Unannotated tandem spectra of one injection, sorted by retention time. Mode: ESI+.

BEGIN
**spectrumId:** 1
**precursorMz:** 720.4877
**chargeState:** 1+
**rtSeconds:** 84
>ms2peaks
62.0093(8%);
80.9470(51%);
82.9462(13%);
138.9074(10%);
254.8236(27%);
256.8187(100%);
258.8139(13%);
372.7353(20%);
374.7248(12%);
423.3493(8%);
430.7003(26%);
432.6921(74%);
486.1758(10%);
486.6614(18%);
488.6553(16%);
489.5175(12%);
490.6504(21%);
490.6726(8%);
548.6099(32%);
575.4940(11%);
606.5548(16%);
664.5180(17%)
END

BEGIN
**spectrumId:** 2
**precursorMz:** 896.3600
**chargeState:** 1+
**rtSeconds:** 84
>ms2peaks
80.9476(100%);
82.9436(9%);
138.9053(9%);
228.1957(14%);
236.7727(8%);
312.7805(23%);
316.7757(20%);
591.1478(8%);
604.5643(10%);
639.9921(8%);
662.5257(15%);
664.5248(12%);
665.6191(14%);
666.5273(29%);
666.7595(7%);
720.4798(17%);
723.7875(8%);
739.0876(12%);
764.3566(10%);
778.4454(48%);
780.4388(48%);
782.4367(46%)
END

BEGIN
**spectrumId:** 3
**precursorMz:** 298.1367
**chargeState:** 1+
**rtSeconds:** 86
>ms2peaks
156.0627(6%);
167.0758(8%);
170.0764(16%);
177.0609(35%);
198.0727(6%);
215.1017(15%);
227.0988(100%);
227.8727(5%);
228.1034(9%);
228.9820(7%);
298.1366(61%)
END

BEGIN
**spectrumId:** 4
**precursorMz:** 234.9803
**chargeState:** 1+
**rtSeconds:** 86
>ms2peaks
61.0118(60%);
61.0326(7%);
138.9541(45%);
156.9652(100%);
157.0089(5%);
158.9601(15%);
221.9044(11%)
END

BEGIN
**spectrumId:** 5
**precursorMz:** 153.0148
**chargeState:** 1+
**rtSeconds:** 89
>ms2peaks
60.0027(41%);
60.0264(4%);
76.0067(100%);
76.0455(6%);
77.0134(14%);
92.9810(51%);
93.0254(5%);
107.9805(98%);
153.0130(44%)
END

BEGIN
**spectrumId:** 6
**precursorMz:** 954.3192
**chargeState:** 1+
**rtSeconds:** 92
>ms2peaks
80.9464(36%);
82.9436(24%);
314.7690(28%);
370.7361(14%);
379.0003(8%);
395.7268(32%);
431.7518(11%);
444.7928(14%);
483.0674(8%);
546.6061(56%);
602.5747(11%);
664.5266(20%);
666.5143(30%);
778.4427(42%);
780.4451(57%);
780.9209(12%);
781.4956(11%);
782.4349(100%);
782.7360(8%);
783.4420(14%);
790.9567(8%);
851.6462(13%)
END

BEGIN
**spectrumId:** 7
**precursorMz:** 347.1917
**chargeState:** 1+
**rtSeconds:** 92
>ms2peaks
130.0506(12%);
146.0799(100%);
146.1439(4%);
172.1004(39%);
188.0899(10%);
193.7769(10%);
205.1147(56%);
205.1575(5%);
218.1143(45%);
312.1522(77%);
312.1848(13%);
312.2323(5%);
338.8643(19%)
END

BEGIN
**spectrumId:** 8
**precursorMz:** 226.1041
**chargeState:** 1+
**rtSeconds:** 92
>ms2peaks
69.9039(5%);
70.0643(65%);
72.1024(17%);
77.0151(20%);
86.8726(24%);
126.9727(80%);
126.9943(11%);
169.1316(55%);
180.7862(51%);
192.1031(100%);
192.1626(5%);
215.8554(8%)
END

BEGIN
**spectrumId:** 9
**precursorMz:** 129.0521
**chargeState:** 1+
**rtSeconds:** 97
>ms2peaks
70.0641(100%);
70.1013(6%);
119.1827(6%)
END

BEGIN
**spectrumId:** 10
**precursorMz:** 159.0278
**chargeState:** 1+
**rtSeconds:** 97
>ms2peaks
77.0162(10%);
77.0375(23%);
84.0430(23%);
84.0795(24%);
85.0614(13%);
96.0872(14%);
102.1280(100%);
106.0639(6%);
142.1212(19%)
END

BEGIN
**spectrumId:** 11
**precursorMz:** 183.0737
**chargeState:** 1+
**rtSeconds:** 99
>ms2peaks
82.0702(30%);
136.9769(100%);
137.0090(15%);
137.0380(6%);
150.0904(87%)
END

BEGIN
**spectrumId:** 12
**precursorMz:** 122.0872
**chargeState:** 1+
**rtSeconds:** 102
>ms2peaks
76.0069(100%);
76.0425(5%);
78.0324(87%);
78.0670(5%);
78.9679(51%);
78.9844(8%);
110.0989(20%)
END

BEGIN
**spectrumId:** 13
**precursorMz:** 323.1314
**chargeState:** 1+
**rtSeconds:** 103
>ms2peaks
80.9464(100%);
82.9430(43%);
132.9871(9%);
181.0676(21%);
196.0699(6%);
204.0977(18%);
208.1053(10%);
209.9779(18%);
245.1067(25%);
323.1332(15%)
END

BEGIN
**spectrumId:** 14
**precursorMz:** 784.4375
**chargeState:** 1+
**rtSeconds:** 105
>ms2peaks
123.1408(70%);
198.8620(29%);
256.8199(59%);
258.8196(27%);
314.7796(51%);
370.7398(34%);
432.7090(49%);
434.6901(49%);
490.6530(93%);
492.6510(91%);
548.6103(66%);
550.6061(98%);
550.7216(53%);
552.6014(68%);
608.5620(67%);
610.5575(19%);
666.5176(95%);
668.5212(100%);
670.5148(38%);
724.4750(24%);
726.4768(49%);
778.4460(20%)
END

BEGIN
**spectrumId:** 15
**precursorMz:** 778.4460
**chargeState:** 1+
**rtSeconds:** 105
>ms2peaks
80.9488(25%);
254.8170(21%);
298.3601(6%);
314.7769(17%);
315.3321(7%);
428.6989(40%);
430.6936(45%);
432.6897(6%);
486.6554(14%);
488.6542(21%);
488.9919(7%);
544.6170(10%);
546.6085(100%);
548.6063(17%);
604.5683(42%);
606.5687(41%);
662.5228(35%);
663.2538(13%);
664.5276(34%);
720.4869(10%);
722.4764(12%);
756.0330(10%)
END

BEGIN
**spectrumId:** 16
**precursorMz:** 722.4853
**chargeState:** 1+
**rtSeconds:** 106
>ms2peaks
80.9463(24%);
198.8600(44%);
254.8236(38%);
256.8213(72%);
314.7779(25%);
370.7358(24%);
372.7372(100%);
374.7358(28%);
427.3653(15%);
428.6948(18%);
430.6954(23%);
431.4987(8%);
432.6940(85%);
432.7430(8%);
488.6525(69%);
488.8578(8%);
491.0493(8%);
546.6053(19%);
548.6086(12%);
608.5663(48%);
613.9868(8%);
666.5178(18%)
END

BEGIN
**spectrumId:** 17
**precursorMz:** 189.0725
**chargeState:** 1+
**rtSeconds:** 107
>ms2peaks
80.9459(29%);
114.0110(100%);
114.0435(10%);
128.1063(68%);
128.1414(6%);
138.8306(20%);
157.0442(63%);
157.0670(8%);
165.1504(13%)
END

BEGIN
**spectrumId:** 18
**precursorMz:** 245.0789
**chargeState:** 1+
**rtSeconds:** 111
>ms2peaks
82.0658(78%);
82.0986(6%);
82.1166(5%);
85.0273(52%);
124.0938(37%);
138.9579(100%);
151.0862(83%);
151.1192(10%);
168.0614(73%);
228.1225(33%)
END

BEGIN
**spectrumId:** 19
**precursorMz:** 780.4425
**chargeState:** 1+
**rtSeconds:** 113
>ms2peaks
80.9495(22%);
82.9461(50%);
256.8238(11%);
258.8173(30%);
428.6958(45%);
430.6894(88%);
434.6856(13%);
490.6649(31%);
546.6096(30%);
548.6025(97%);
550.6071(52%);
587.4809(13%);
604.5664(61%);
606.5634(89%);
652.6500(12%);
660.5183(20%);
662.5178(25%);
664.5234(64%);
666.5182(100%);
722.4830(60%);
724.4573(21%);
780.4475(23%)
END

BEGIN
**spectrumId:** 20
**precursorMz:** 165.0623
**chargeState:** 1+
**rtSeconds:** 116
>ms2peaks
84.9583(90%);
84.9933(4%);
85.0117(4%);
91.0546(100%);
95.0486(61%);
107.0739(73%);
119.0495(21%);
120.0762(64%);
122.0981(90%);
122.1570(5%);
123.0471(67%);
124.0466(74%);
124.0938(5%)
END

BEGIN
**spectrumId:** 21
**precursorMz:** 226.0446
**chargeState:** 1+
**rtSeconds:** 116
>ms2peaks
60.0815(100%);
70.0631(26%);
112.0741(29%);
140.1060(68%);
163.8378(6%);
169.1326(80%);
191.1182(28%)
END

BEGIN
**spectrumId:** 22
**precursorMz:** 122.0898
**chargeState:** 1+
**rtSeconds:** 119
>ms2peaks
64.9688(30%);
77.0388(64%);
96.0778(6%);
100.9207(9%);
104.8831(4%);
108.0679(100%);
108.1110(4%)
END

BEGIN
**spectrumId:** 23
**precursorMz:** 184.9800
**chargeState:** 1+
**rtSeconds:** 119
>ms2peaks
69.0318(68%);
83.0574(69%);
83.0755(15%);
86.0604(100%);
86.0993(4%);
91.0777(19%);
102.0564(81%);
102.1125(5%);
111.8675(5%)
END

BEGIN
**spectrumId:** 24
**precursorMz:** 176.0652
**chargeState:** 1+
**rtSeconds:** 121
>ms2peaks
70.0630(17%);
71.0678(94%);
132.0817(83%);
147.0935(100%)
END

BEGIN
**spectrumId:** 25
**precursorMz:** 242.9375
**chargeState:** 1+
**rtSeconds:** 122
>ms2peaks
68.0479(66%);
108.0750(20%);
162.1261(100%);
162.1507(14%);
162.1994(21%);
184.9798(97%);
185.0344(7%);
185.0577(4%);
191.1709(29%);
192.0883(61%)
END

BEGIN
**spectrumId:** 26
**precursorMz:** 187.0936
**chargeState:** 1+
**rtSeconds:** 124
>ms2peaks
82.3203(75%);
140.7341(86%);
146.9815(100%);
147.6612(79%)
END

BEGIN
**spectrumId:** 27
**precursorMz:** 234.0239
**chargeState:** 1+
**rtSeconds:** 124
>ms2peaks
80.9482(7%);
102.0354(23%);
103.0109(7%);
113.0414(41%);
119.9993(36%);
121.0395(38%);
121.0704(5%);
176.0658(100%);
177.0708(27%);
192.8819(9%);
230.2842(5%)
END

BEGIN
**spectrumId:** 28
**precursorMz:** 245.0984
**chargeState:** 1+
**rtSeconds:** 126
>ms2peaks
61.0469(1%);
62.9825(2%);
80.9460(4%);
80.9710(1%);
169.0921(9%);
181.0823(18%);
181.1425(1%);
184.9769(15%);
188.0875(4%);
218.2698(4%);
226.0376(2%);
242.8685(3%);
245.0989(100%)
END

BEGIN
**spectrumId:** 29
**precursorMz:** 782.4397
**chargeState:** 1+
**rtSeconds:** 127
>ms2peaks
80.9470(85%);
81.0934(7%);
198.8592(19%);
255.0056(8%);
256.8198(16%);
428.6954(17%);
430.6938(62%);
450.8763(16%);
479.8023(16%);
481.8724(18%);
490.6526(16%);
546.6099(19%);
548.6040(59%);
550.6039(100%);
551.7244(8%);
604.5599(16%);
608.5617(59%);
612.5599(27%);
666.5204(64%);
668.5194(31%);
724.4792(23%);
748.5862(13%)
END

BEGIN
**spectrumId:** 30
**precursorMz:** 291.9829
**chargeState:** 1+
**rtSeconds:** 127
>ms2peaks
86.0953(19%);
145.9632(5%);
153.1840(5%);
160.1336(30%);
176.0636(100%);
176.1020(6%);
176.1196(5%);
177.0686(5%);
220.0266(6%)
END

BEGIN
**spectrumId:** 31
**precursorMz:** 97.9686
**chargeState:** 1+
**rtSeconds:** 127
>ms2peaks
96.7360(100%)
END

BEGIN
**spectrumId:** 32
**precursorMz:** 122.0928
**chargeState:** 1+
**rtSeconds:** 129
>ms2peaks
67.0424(100%);
67.0787(7%);
109.0862(68%);
122.0953(48%)
END

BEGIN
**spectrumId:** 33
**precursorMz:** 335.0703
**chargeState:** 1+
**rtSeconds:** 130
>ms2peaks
80.9468(58%);
84.0799(4%);
112.1100(10%);
129.1366(19%);
176.1055(9%);
189.1369(26%);
242.8739(5%);
261.1917(8%);
290.8206(3%);
317.2651(9%);
320.1571(6%);
321.1425(14%);
335.0685(100%)
END

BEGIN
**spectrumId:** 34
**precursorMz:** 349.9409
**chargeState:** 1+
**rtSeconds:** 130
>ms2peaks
80.9481(43%);
80.9672(7%);
125.1117(15%);
176.0654(100%);
176.1498(5%);
177.0687(86%);
204.0302(31%);
222.1414(8%);
255.0389(6%);
313.8602(7%);
332.1218(25%)
END

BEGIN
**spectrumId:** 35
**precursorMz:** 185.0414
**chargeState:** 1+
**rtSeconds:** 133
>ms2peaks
60.9364(100%);
60.9590(7%);
69.0340(42%);
99.0387(12%)
END

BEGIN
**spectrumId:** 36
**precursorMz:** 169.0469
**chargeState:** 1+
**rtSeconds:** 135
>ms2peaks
60.0454(61%);
81.0900(5%);
84.0773(34%);
89.0145(5%);
110.0946(84%);
110.1393(6%);
112.0731(74%);
137.0789(48%);
152.0727(100%);
154.0607(35%)
END

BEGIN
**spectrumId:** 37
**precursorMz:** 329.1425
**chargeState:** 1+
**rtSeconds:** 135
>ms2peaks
80.9474(91%);
148.0626(27%);
155.0902(21%);
162.8694(8%);
163.0526(32%);
175.9175(5%);
176.0661(100%);
176.1223(6%);
187.1007(7%);
227.0853(9%);
230.2414(18%);
230.2596(5%);
274.8193(9%)
END

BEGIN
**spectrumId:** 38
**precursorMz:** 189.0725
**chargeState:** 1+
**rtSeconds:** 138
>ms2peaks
77.0157(100%);
77.0418(6%);
145.0152(17%);
173.9267(10%)
END

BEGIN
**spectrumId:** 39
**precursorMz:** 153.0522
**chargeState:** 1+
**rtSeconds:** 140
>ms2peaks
72.9361(44%);
78.0405(72%);
78.0765(5%);
81.0585(100%);
81.0931(5%);
96.0508(30%);
107.0681(40%);
136.0718(86%);
136.1107(5%)
END

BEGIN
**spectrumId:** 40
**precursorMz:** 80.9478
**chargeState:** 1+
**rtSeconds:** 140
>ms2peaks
62.8872(100%)
END

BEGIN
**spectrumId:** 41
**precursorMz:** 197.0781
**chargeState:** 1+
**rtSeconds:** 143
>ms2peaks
61.0396(23%);
80.9475(100%);
81.1121(7%);
82.9438(76%);
82.9617(10%);
96.0561(44%);
110.0680(22%);
113.8436(7%);
123.1164(27%);
130.8266(7%);
138.0650(58%);
138.1108(8%);
139.0665(30%);
156.9506(31%)
END

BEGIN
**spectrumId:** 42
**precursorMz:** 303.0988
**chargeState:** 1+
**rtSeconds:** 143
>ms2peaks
69.0745(5%);
80.9466(87%);
97.9688(46%);
97.9902(6%);
141.9561(31%);
143.8649(4%);
176.0636(67%);
176.1427(12%);
186.9080(42%);
303.0966(100%)
END

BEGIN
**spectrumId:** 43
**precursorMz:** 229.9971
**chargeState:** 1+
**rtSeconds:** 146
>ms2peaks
74.0225(100%);
94.0629(46%);
94.0816(8%);
100.9294(56%);
107.1335(6%);
115.0752(19%);
150.9535(8%);
183.0701(26%);
226.1368(8%)
END

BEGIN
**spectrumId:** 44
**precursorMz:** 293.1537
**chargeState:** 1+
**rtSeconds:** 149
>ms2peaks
83.9022(6%);
102.9304(10%);
142.1179(51%);
144.1290(69%);
144.1634(7%);
157.0421(93%);
157.0882(5%);
158.8189(18%);
160.1328(9%);
169.0162(56%);
169.0541(4%);
176.0667(51%);
177.0702(100%);
256.9441(38%);
261.8857(13%)
END

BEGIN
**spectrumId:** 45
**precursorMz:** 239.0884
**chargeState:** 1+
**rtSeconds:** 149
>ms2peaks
127.0737(36%);
153.0465(100%);
153.1007(5%);
157.1024(79%);
161.0512(10%);
194.1149(89%);
194.1649(8%)
END

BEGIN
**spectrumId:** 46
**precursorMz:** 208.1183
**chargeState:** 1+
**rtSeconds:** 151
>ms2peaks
80.9475(100%);
80.9747(5%);
121.0858(33%);
165.1020(91%);
165.1591(7%);
166.0841(56%);
166.1176(9%);
167.0564(40%);
193.1042(10%)
END

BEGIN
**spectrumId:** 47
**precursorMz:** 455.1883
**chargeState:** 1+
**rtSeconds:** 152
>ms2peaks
80.9474(60%);
132.9852(100%);
133.0261(8%);
165.1954(20%);
222.8907(52%);
222.9359(8%);
223.1849(24%);
260.8154(5%);
386.3070(10%);
424.2632(19%);
424.3019(7%);
427.1123(19%);
455.1830(85%)
END

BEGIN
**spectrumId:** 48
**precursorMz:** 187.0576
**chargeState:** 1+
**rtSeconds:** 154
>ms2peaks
70.0640(31%);
76.0078(27%);
101.9636(100%);
101.9929(18%);
102.0387(4%);
110.0672(36%);
115.0295(59%);
133.0272(11%);
133.0380(6%);
182.1358(13%)
END

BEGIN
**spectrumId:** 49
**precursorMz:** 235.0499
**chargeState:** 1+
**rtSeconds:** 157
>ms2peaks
82.9442(27%);
100.9897(100%);
101.0157(7%);
111.9606(18%);
113.9599(13%);
141.0348(9%);
145.0163(18%);
189.0434(36%);
231.0836(5%)
END

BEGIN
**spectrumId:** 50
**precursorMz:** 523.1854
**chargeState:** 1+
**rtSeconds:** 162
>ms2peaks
132.9867(4%);
198.8616(10%);
198.9347(1%);
215.0966(6%);
215.1432(1%);
230.9041(14%);
230.9481(1%);
230.9723(1%);
300.7895(5%);
300.8543(1%);
331.0727(9%);
351.3211(1%);
381.6988(5%);
393.8667(1%);
404.0992(4%);
455.4837(1%);
455.5063(1%);
467.0399(3%);
523.1832(100%)
END

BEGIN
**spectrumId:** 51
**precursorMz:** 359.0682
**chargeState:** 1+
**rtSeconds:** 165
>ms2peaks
79.0180(7%);
84.0791(88%);
103.0328(44%);
132.9888(100%);
133.0353(5%);
164.0023(27%);
166.1560(30%);
166.1898(4%);
167.1596(63%);
173.0148(30%);
173.9891(11%);
191.0265(84%);
191.0617(9%);
191.0886(4%);
198.9035(51%);
198.9302(9%);
218.1584(9%);
225.8888(9%);
227.2787(6%);
232.7821(10%);
285.1837(83%);
341.3426(11%)
END

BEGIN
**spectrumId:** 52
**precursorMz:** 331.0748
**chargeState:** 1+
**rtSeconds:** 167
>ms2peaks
96.9962(9%);
97.0625(3%);
136.0621(5%);
146.0682(1%);
153.9892(8%);
165.0761(4%);
167.0034(22%);
174.1138(6%);
226.9572(3%);
226.9799(1%);
241.0873(8%);
285.0949(2%);
317.9117(3%);
331.0731(100%)
END

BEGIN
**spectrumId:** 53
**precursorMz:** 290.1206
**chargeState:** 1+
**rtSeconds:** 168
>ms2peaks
61.0108(39%);
151.0724(22%);
160.1324(100%);
160.1900(5%);
225.2802(34%);
235.0515(31%);
249.1161(96%);
249.1470(16%);
249.1717(7%);
273.0973(22%)
END

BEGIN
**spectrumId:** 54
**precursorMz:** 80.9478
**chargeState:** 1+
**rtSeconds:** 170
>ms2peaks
81.0528(100%)
END

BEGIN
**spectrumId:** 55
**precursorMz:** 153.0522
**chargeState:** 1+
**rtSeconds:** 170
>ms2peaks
85.0501(4%);
96.0794(66%);
107.0727(65%);
137.0421(100%);
137.0708(15%);
137.0946(4%)
END

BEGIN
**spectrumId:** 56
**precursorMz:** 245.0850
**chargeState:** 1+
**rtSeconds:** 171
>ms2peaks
67.0518(22%);
67.0680(6%);
84.0818(35%);
85.0636(39%);
86.0583(17%);
95.0866(6%);
99.9605(36%);
106.0863(100%);
106.1275(7%);
140.9602(21%);
146.1206(47%);
147.1227(18%);
162.9016(22%);
169.1060(30%);
190.1403(29%);
204.8819(21%);
229.1900(23%);
229.7591(14%)
END

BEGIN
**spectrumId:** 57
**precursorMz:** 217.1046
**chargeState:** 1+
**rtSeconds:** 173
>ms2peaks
72.9366(44%);
80.9484(100%);
83.0454(21%);
85.0267(44%);
101.8806(9%);
102.9282(11%);
132.0507(23%);
136.9311(53%);
144.1017(49%);
144.1432(5%);
161.2085(9%);
162.1383(7%);
163.0230(71%);
163.0780(6%);
186.0847(39%)
END

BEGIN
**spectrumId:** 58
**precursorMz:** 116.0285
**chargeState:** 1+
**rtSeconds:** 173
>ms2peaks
66.0323(4%);
75.0014(100%);
75.0321(8%);
89.9064(46%);
89.9260(12%)
END

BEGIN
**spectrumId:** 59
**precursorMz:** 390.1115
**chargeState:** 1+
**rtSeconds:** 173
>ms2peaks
102.9659(17%);
161.0151(82%);
161.0374(12%);
161.0760(5%);
221.0749(10%);
228.0003(45%);
228.0246(10%);
351.2894(9%);
356.8873(21%);
390.1076(100%)
END

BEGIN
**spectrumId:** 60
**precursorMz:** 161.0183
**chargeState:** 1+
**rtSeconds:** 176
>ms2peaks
72.9352(61%);
81.9487(26%);
86.9083(15%);
96.9930(46%);
97.0105(7%);
100.0759(33%);
106.0598(63%);
119.0330(100%);
119.0764(9%);
124.9873(98%);
125.0608(6%)
END

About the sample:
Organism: Homo sapiens
Instrument: 6540 Q-TOF LC/MS
Time: 16 h
Material: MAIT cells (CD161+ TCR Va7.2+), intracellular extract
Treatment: IL-12/IL-18 cytokines
Title: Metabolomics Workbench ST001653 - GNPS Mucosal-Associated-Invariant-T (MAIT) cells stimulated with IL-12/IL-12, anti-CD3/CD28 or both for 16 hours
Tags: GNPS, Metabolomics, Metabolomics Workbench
